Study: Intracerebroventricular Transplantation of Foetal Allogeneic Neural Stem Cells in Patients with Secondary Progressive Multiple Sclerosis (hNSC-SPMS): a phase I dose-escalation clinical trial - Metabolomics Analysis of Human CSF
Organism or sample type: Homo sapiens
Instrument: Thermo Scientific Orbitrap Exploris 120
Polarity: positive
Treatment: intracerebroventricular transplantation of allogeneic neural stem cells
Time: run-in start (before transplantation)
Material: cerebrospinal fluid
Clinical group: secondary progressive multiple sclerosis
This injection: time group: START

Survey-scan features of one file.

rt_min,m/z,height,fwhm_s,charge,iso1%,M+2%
2.99,545.403,2.0e5,4,1,33,-
2.99,121.966,1.4e5,7,-,-,-
2.99,540.448,1.2e5,4,1,23,-
2.99,776.233,8.5e4,4,-,-,-
2.99,597.202,4.0e4,2,-,-,-
2.99,81.053,3.7e4,6,-,-,-
3.00,799.162,3.3e5,3,-,-,-
3.00,447.100,2.4e5,2,1,32,22
3.00,725.123,1.9e5,1,1,60,52
3.00,795.206,1.6e5,4,1,66,-
3.00,731.131,1.5e5,2,1,60,43
3.00,89.507,1.4e5,19,-,-,-
3.00,732.225,1.3e5,2,-,-,-
3.00,670.156,1.2e5,2,-,-,-
3.00,147.984,8.9e4,7,-,-,-
3.00,576.106,5.8e4,4,-,-,-
3.00,803.158,5.4e4,4,-,-,-
3.00,295.942,4.8e4,5,-,-,-
3.00,110.522,4.8e4,4,-,-,-
3.00,577.103,4.6e4,4,1,34,-
3.00,630.193,4.3e4,6,1,48,-
3.00,608.877,2.8e5,7,-,-,-
3.00,496.421,1.2e5,2,1,39,-
3.00,744.852,1.0e5,7,1,16,-
3.00,799.120,5.0e4,1,-,-,-
3.00,800.120,4.3e4,1,-,-,-
3.01,501.376,4.6e5,4,1,31,-
3.01,256.263,9.6e4,2,-,-,-
3.01,184.986,6.5e4,7,-,-,-
3.01,880.827,4.2e4,8,-,-,-
3.01,412.093,5.3e4,12,-,-,-
3.02,294.939,7.0e5,9,-,-,-
3.02,540.890,3.3e5,7,1,9,-
3.02,472.902,2.7e5,7,-,-,-
3.02,702.214,2.1e5,7,-,-,-
3.02,452.395,1.2e5,2,1,25,-
3.02,575.106,1.2e5,6,-,-,-
3.02,270.978,1.0e5,7,-,-,-
3.02,573.147,1.0e5,1,-,-,-
3.02,676.865,9.6e4,7,-,-,-
3.02,422.882,5.0e4,8,-,-,-
3.02,760.822,4.8e4,8,-,-,-
3.02,242.925,4.5e4,8,-,-,-
3.02,609.880,3.8e4,7,-,-,-
3.02,619.099,3.7e5,2,1,49,31
3.02,614.143,9.2e4,2,-,-,-
3.02,797.183,3.9e5,2,1,65,48
3.02,408.368,1.7e5,2,1,21,-
3.02,775.157,1.6e5,3,1,61,37
3.02,482.154,4.3e4,14,-,-,-
3.03,792.227,1.0e5,2,1,80,51
3.04,369.298,6.3e5,2,1,21,-
3.04,83.060,2.4e5,1,-,-,-
3.04,455.334,1.9e5,1,1,24,-
3.04,87.092,1.4e5,2,-,-,-
3.04,128.118,1.2e5,1,-,-,-
3.04,695.097,1.1e5,3,1,48,35
3.04,685.187,1.4e5,4,1,47,38
3.05,633.455,4.0e4,1,-,-,-
3.05,114.074,6.1e5,2,1,6,3
3.05,523.098,5.5e5,2,1,40,26
3.05,613.148,1.3e5,2,-,-,-
3.05,475.003,9.2e4,1,1,31,-
3.05,546.114,7.9e4,2,1,44,-
3.05,793.087,7.8e4,2,1,57,36
3.05,507.066,5.0e4,2,1,40,-
3.05,693.088,4.2e4,1,-,-,-
3.06,725.099,5.0e5,2,1,49,30
3.06,845.113,2.7e5,4,1,65,50
3.06,639.102,1.7e5,2,1,46,24
3.06,579.106,1.4e5,4,1,51,33
3.06,861.074,1.1e5,2,1,68,46
3.06,563.075,1.1e5,2,1,46,34
3.06,618.153,9.2e4,2,1,56,39
3.06,567.061,6.9e4,2,1,37,33
3.06,929.061,5.8e4,2,1,71,44
3.06,375.063,5.6e4,2,-,-,-
3.06,711.128,5.9e5,1,1,61,37
3.06,840.158,1.7e5,4,1,74,60
3.06,706.173,1.6e5,2,-,-,-
3.06,764.160,1.5e5,2,1,67,45
3.06,769.115,1.1e5,2,1,61,47
3.06,573.147,9.8e4,2,1,50,-
3.06,589.429,5.9e4,2,-,-,-
3.06,729.122,5.5e4,1,1,71,38
3.06,568.192,4.6e4,2,-,-,-
3.07,408.368,1.6e5,1,-,-,-
3.07,775.157,1.3e5,2,-,-,-
3.07,111.092,9.3e4,2,-,-,-
3.07,671.221,6.4e4,1,-,-,-
3.07,672.221,5.7e4,1,-,-,-
3.07,790.249,5.4e4,4,1,76,38
3.07,153.113,5.0e4,3,-,-,-
3.07,665.120,4.9e4,1,-,-,-
3.07,671.129,4.2e4,1,-,-,-
3.07,107.061,4.1e4,3,-,-,-
3.07,777.155,5.8e4,2,-,-,-
3.08,124.087,5.6e5,2,-,-,-
3.08,83.061,4.4e5,2,-,-,-
3.08,101.071,1.3e5,2,-,-,-
3.08,545.403,7.2e4,2,-,-,-
3.08,905.080,5.9e4,2,1,86,75
3.08,745.154,3.2e5,2,1,65,49
3.08,655.104,3.9e4,2,-,-,-
3.09,835.124,1.6e5,2,1,60,51
3.09,364.342,8.0e4,2,-,-,-
3.09,762.181,7.2e4,3,1,66,51
3.09,141.102,5.7e4,12,-,-,-
3.09,690.142,5.1e4,2,1,62,-
3.09,614.143,2.9e5,2,1,49,36
3.09,794.207,2.5e5,3,-,-,-
3.09,727.144,9.6e4,3,1,73,42
3.09,218.920,8.5e4,12,-,-,-
3.09,843.133,3.7e4,3,1,59,-
3.10,799.162,7.0e5,3,1,65,50
3.10,110.020,5.1e5,22,-,-,-
3.10,608.877,2.8e5,12,-,-,-
3.10,216.923,2.5e5,12,-,-,-
3.10,795.206,2.3e5,3,1,75,44
3.10,695.097,1.8e5,2,1,56,43
3.10,501.376,1.2e5,1,1,24,-
3.10,431.917,1.0e5,12,-,-,-
3.10,676.865,9.0e4,11,-,-,-
3.10,692.835,6.1e4,11,-,-,-
3.10,109.023,4.1e4,4,-,-,-
3.10,653.124,3.8e4,3,1,61,46
3.10,783.167,4.9e5,3,1,61,48
3.10,182.985,1.2e5,15,-,-,-
3.10,778.212,1.2e5,3,1,57,48
3.10,352.898,1.2e5,11,-,-,-
3.10,556.860,7.6e4,11,-,-,-
3.10,743.175,6.6e4,3,1,52,36
3.10,110.522,4.5e4,2,-,-,-
3.10,422.882,4.4e4,12,-,-,-
3.10,587.163,4.4e4,1,-,-,-
3.11,387.133,2.6e5,1,-,-,-
3.11,369.122,8.5e4,1,1,24,-
3.11,325.271,7.3e4,5,-,-,-
3.11,389.129,4.9e4,1,-,-,-
3.11,457.350,1.5e5,2,1,29,-
3.11,515.102,2.0e5,1,1,26,21
3.11,597.117,1.1e5,2,1,41,28
3.11,237.080,8.5e4,1,-,-,-
3.11,522.204,8.3e4,1,1,44,-
3.11,449.114,5.7e4,1,-,-,-
3.12,845.113,6.4e5,1,1,69,54
3.12,228.196,4.8e5,1,1,16,-
3.12,840.158,3.3e5,1,1,74,58
3.12,87.092,2.2e5,2,-,-,-
3.12,503.122,2.1e5,1,1,28,-
3.12,244.191,1.5e5,1,-,-,-
3.12,567.116,9.4e4,1,-,-,-
3.12,101.071,8.6e4,2,-,-,-
3.12,191.143,8.1e4,1,-,-,-
3.12,105.043,6.2e4,23,-,-,-
3.12,354.337,5.5e4,2,-,-,-
3.12,95.060,4.9e4,2,-,-,-
3.12,243.942,4.2e4,12,-,-,-
3.12,101.108,4.1e4,2,-,-,-
3.12,805.121,3.6e4,1,1,74,80
3.12,113.071,5.9e5,2,-,-,-
3.12,124.087,5.4e5,2,-,-,-
3.12,99.055,5.0e5,2,-,-,-
3.12,83.060,3.7e5,2,-,-,-
3.12,413.324,2.2e5,2,1,25,-
3.12,376.319,2.1e5,2,1,19,-
3.12,209.154,1.8e5,1,1,15,-
3.12,208.170,1.3e5,1,-,-,-
3.12,250.178,1.2e5,2,1,16,-
3.12,723.361,8.7e4,5,1,61,-
3.12,198.185,7.5e4,2,-,-,-
3.12,627.119,7.3e4,2,1,48,-
3.12,173.132,7.1e4,1,-,-,-
3.12,209.177,6.6e4,1,-,-,-
3.12,108.068,5.6e4,2,-,-,-
3.12,82.053,5.6e4,2,-,-,-
3.12,266.173,5.5e4,2,-,-,-
3.12,476.296,5.5e4,2,-,-,-
3.12,82.048,5.2e4,4,-,-,-
3.12,872.204,4.2e4,4,-,-,-
3.12,868.190,4.2e4,1,1,82,51
3.12,431.385,3.8e4,1,-,-,-
3.13,447.100,4.5e5,2,1,30,20
3.13,429.089,2.5e5,2,1,31,18
3.13,469.081,1.4e5,2,1,33,23
3.13,537.069,7.6e4,2,1,27,-
3.13,677.177,5.2e4,1,-,-,-
3.13,523.322,5.8e4,1,-,-,-
3.13,415.342,4.2e4,2,-,-,-
3.13,110.522,3.8e4,2,-,-,-
3.14,369.298,2.3e5,2,1,21,-
3.14,871.203,3.9e4,4,-,-,-
3.14,684.203,3.7e4,9,-,-,-
3.15,859.165,3.1e5,2,1,78,61
3.15,854.209,6.2e4,2,-,-,-
3.15,787.090,5.0e4,1,1,51,-
3.15,707.170,5.2e5,11,1,56,-
3.15,709.149,3.4e5,2,1,56,37
3.15,703.455,9.7e4,3,1,48,-
3.15,857.185,7.7e4,3,1,69,40
3.15,723.165,4.4e4,1,1,51,-
3.16,710.168,8.5e4,11,-,-,-
3.16,905.080,4.8e4,1,1,82,72
3.16,671.221,4.5e4,4,1,45,-
3.16,581.115,4.0e4,4,1,37,-
3.17,552.197,1.9e5,2,1,38,-
3.17,83.060,1.7e5,1,-,-,-
3.17,557.153,9.4e4,2,1,39,-
3.17,763.084,8.5e4,2,1,57,51
3.17,698.500,4.5e4,4,1,53,-
3.18,614.143,3.0e5,1,1,48,34
3.18,597.117,1.1e5,1,1,44,23
3.18,670.468,7.4e4,3,1,47,-
3.18,242.925,3.6e4,12,-,-,-
3.18,675.424,2.3e5,3,1,49,12
3.19,228.196,4.0e5,2,1,14,-
3.19,226.180,2.3e5,2,1,16,-
3.19,244.191,2.3e5,1,1,13,-
3.19,488.873,1.1e5,11,-,-,-
3.19,250.178,8.5e4,2,-,-,-
3.19,209.154,6.7e4,1,-,-,-
3.19,198.185,4.3e4,1,-,-,-
3.19,208.170,4.3e4,1,-,-,-
3.19,221.175,4.0e4,1,-,-,-
3.19,266.173,3.8e4,2,-,-,-
3.19,476.296,3.7e4,2,-,-,-
3.19,782.189,2.8e5,3,-,-,-
3.19,420.885,1.5e5,12,-,-,-
3.19,767.136,5.3e4,3,1,62,37
3.19,474.940,4.9e4,11,-,-,-
3.19,760.822,4.5e4,5,-,-,-
3.20,571.168,3.1e5,2,1,47,27
3.20,776.233,8.3e4,5,1,65,44
3.20,575.106,8.1e4,8,1,45,-
3.20,624.848,5.0e4,6,-,-,-
3.20,540.890,3.0e5,11,-,-,-
3.20,472.902,2.4e5,11,-,-,-
3.20,880.827,4.2e4,5,-,-,-
3.20,781.188,3.8e5,4,-,-,-
3.20,634.876,2.6e5,12,-,-,-
3.20,783.187,1.8e5,3,1,48,17
3.20,838.839,1.6e5,5,-,-,-
3.20,649.146,8.2e4,2,1,58,34
3.21,764.160,4.2e4,2,-,-,-
3.21,917.153,1.2e5,4,1,89,73
3.22,702.864,2.9e5,12,-,-,-
3.22,770.851,1.7e5,11,1,13,-
3.22,744.852,8.6e4,11,-,-,-
3.22,783.167,7.4e4,2,1,62,-
3.22,567.892,4.7e4,12,-,-,-
3.22,635.073,2.7e5,2,1,44,40
3.22,597.117,7.7e4,3,-,-,-
3.22,906.826,7.5e4,5,-,-,-
3.22,642.175,7.1e4,2,1,54,-
3.22,687.086,4.5e4,2,1,55,-
3.22,490.869,3.9e4,11,-,-,-
3.23,912.198,1.3e5,3,1,91,70
3.23,295.942,3.9e4,11,-,-,-
3.23,113.071,3.2e5,1,-,-,-
3.23,124.087,3.1e5,1,-,-,-
3.23,83.060,2.2e5,1,-,-,-
3.23,87.092,1.5e5,1,-,-,-
3.23,135.003,1.0e5,14,-,-,-
3.23,101.071,6.9e4,1,-,-,-
3.23,153.113,5.2e4,1,-,-,-
3.23,110.522,4.4e4,3,-,-,-
3.23,127.087,4.4e4,7,-,-,-
3.23,840.157,3.8e4,1,-,-,-
3.24,845.113,6.6e4,2,1,83,61
3.24,521.204,2.0e5,2,1,35,17
3.24,326.877,3.8e4,12,-,-,-
3.24,579.106,7.0e4,3,1,45,20
3.24,710.149,6.0e4,1,-,-,-
3.24,854.209,4.2e4,2,-,-,-
3.25,859.165,2.2e5,3,1,75,60
3.25,709.148,6.7e4,3,-,-,-
3.25,248.148,5.8e4,2,2,38,-
3.26,140.068,1.5e5,2,-,-,-
3.26,267.268,4.3e4,2,-,-,-
3.26,381.298,4.1e4,2,-,-,-
3.26,630.175,4.4e5,2,1,51,33
3.26,703.117,3.9e5,2,1,53,36
3.26,639.101,1.5e5,2,-,-,-
3.26,725.099,1.2e5,2,1,45,36
3.26,479.371,1.2e5,1,1,20,-
3.26,935.163,6.6e4,2,1,79,67
3.26,861.074,5.1e4,2,1,53,-
3.27,763.084,4.7e5,2,1,61,42
3.27,657.113,2.0e5,2,1,52,33
3.27,785.066,1.1e5,2,1,61,48
3.27,655.104,1.1e5,1,-,-,-
3.27,640.101,1.1e5,2,1,57,20
3.27,717.079,1.0e5,1,1,62,36
3.27,567.061,5.7e4,2,1,35,-
3.27,783.167,4.0e5,2,1,69,49
3.27,778.212,8.2e4,1,1,71,40
3.27,656.104,7.8e4,1,-,-,-
3.27,114.073,6.3e4,3,-,-,-
3.27,853.054,4.6e4,2,1,63,37
3.27,718.173,4.0e4,1,-,-,-
3.28,663.140,1.3e5,1,1,58,-
3.28,715.154,6.5e4,2,1,61,31
3.29,664.286,2.7e5,2,1,50,29
3.29,692.836,4.4e4,2,-,-,-
3.29,841.157,3.9e4,2,-,-,-
3.29,87.092,3.5e5,1,-,-,-
3.29,101.071,1.7e5,1,-,-,-
3.29,95.061,1.1e5,1,-,-,-
3.29,125.071,7.4e4,1,-,-,-
3.29,108.068,6.5e4,2,-,-,-
3.29,165.113,5.5e4,1,-,-,-
3.29,845.113,1.1e5,1,-,-,-
3.29,847.111,7.9e4,1,-,-,-
3.30,359.028,1.2e5,1,-,-,-
3.30,614.143,4.8e5,2,-,-,-
3.31,130.159,2.2e5,6,-,-,-
3.31,660.223,2.0e5,3,-,-,-
3.31,391.109,1.4e5,1,-,-,-
3.31,373.081,2.9e5,2,-,-,-
3.31,603.106,2.8e5,2,-,-,-
3.31,158.413,1.9e5,2,-,-,-
3.32,356.069,6.6e5,3,-,-,-
3.32,617.120,5.8e5,3,-,-,-
3.32,357.067,5.0e5,3,1,31,-
3.32,691.109,3.3e5,2,1,30,-
3.32,167.055,2.9e5,2,-,-,-
3.32,322.078,2.3e5,2,-,-,-
3.32,281.052,2.0e5,3,-,-,-
3.32,298.082,2.0e5,2,-,-,-
3.32,299.079,1.9e5,2,-,-,-
3.32,375.095,1.9e5,2,-,-,-
3.33,654.210,4.8e5,2,1,65,-
3.33,264.090,4.0e5,2,-,-,-
3.33,299.062,3.9e5,2,-,-,-
3.33,190.071,2.7e5,2,-,-,-
3.33,149.045,2.7e5,2,-,-,-
3.33,207.032,2.2e5,2,-,-,-
3.33,242.074,2.0e5,2,-,-,-
3.33,73.046,1.6e5,2,-,-,-
3.33,449.114,1.6e5,3,-,-,-
3.33,225.043,1.4e5,3,-,-,-
3.33,659.225,4.0e5,3,-,-,-
3.33,80.037,2.1e5,5,-,-,-
3.33,250.056,1.2e5,4,-,-,-
3.33,308.026,5.1e5,3,-,-,-
3.33,429.089,3.9e5,3,-,-,-
3.33,771.124,2.7e5,3,-,-,-
3.33,705.135,2.4e5,3,-,-,-
3.33,382.045,2.0e5,3,-,-,-
3.34,519.139,3.9e5,5,1,38,-
3.34,69.045,2.5e5,2,-,-,-
3.34,447.100,2.1e5,1,-,-,-
3.34,627.119,1.9e5,1,-,-,-
3.34,652.123,1.6e5,2,-,-,-
3.34,537.150,1.2e5,2,-,-,-
3.34,213.142,7.5e4,2,-,-,-
3.35,554.176,5.1e5,3,1,48,-
3.35,561.128,5.0e5,22,1,35,-
3.35,114.073,4.5e5,3,-,-,-
3.35,912.198,3.5e5,2,1,74,59
3.35,917.153,1.8e5,2,1,73,69
3.35,88.112,1.3e5,2,-,-,-
3.35,906.826,9.5e4,8,-,-,-
3.35,692.836,9.3e4,2,-,-,-
3.35,702.214,5.6e5,2,1,62,37
3.35,775.157,3.3e5,2,1,73,60
3.35,486.113,3.3e5,23,-,-,-
3.35,667.177,3.1e5,3,1,54,42
3.35,411.094,1.1e5,22,-,-,-
3.35,174.128,9.6e4,2,-,-,-
3.35,744.176,7.1e4,2,-,-,-
3.35,651.145,6.4e4,1,-,-,-
3.36,595.138,2.7e5,5,1,56,53
3.36,693.117,2.1e5,2,1,56,46
3.36,158.096,6.8e4,2,-,-,-
3.36,688.162,6.0e4,1,-,-,-
3.36,780.191,6.6e5,2,1,64,55
3.36,745.155,9.7e4,2,1,56,47
3.36,329.160,5.0e4,6,-,-,-
3.37,80.948,3.9e4,2,-,-,-
3.37,471.366,3.7e4,1,-,-,-
3.37,100.076,5.6e4,2,-,-,-
3.37,720.207,5.5e4,3,-,-,-
3.37,721.205,4.4e4,2,-,-,-
3.37,84.081,4.2e4,2,-,-,-
3.37,167.093,4.1e4,1,-,-,-
3.37,714.250,4.0e4,2,1,41,37
3.38,128.118,2.8e5,1,-,-,-
3.38,110.071,2.4e5,1,-,-,-
3.38,97.076,2.4e5,1,-,-,-
3.38,87.092,2.4e5,1,-,-,-
3.38,163.098,2.2e5,1,-,-,-
3.38,126.103,2.1e5,1,-,-,-
3.38,111.092,1.6e5,1,-,-,-
3.38,96.068,1.5e5,1,-,-,-
3.38,107.061,1.4e5,1,-,-,-
3.38,95.061,1.4e5,2,-,-,-
3.38,101.071,1.1e5,1,-,-,-
3.38,82.053,1.1e5,1,-,-,-
3.38,112.087,1.1e5,1,-,-,-
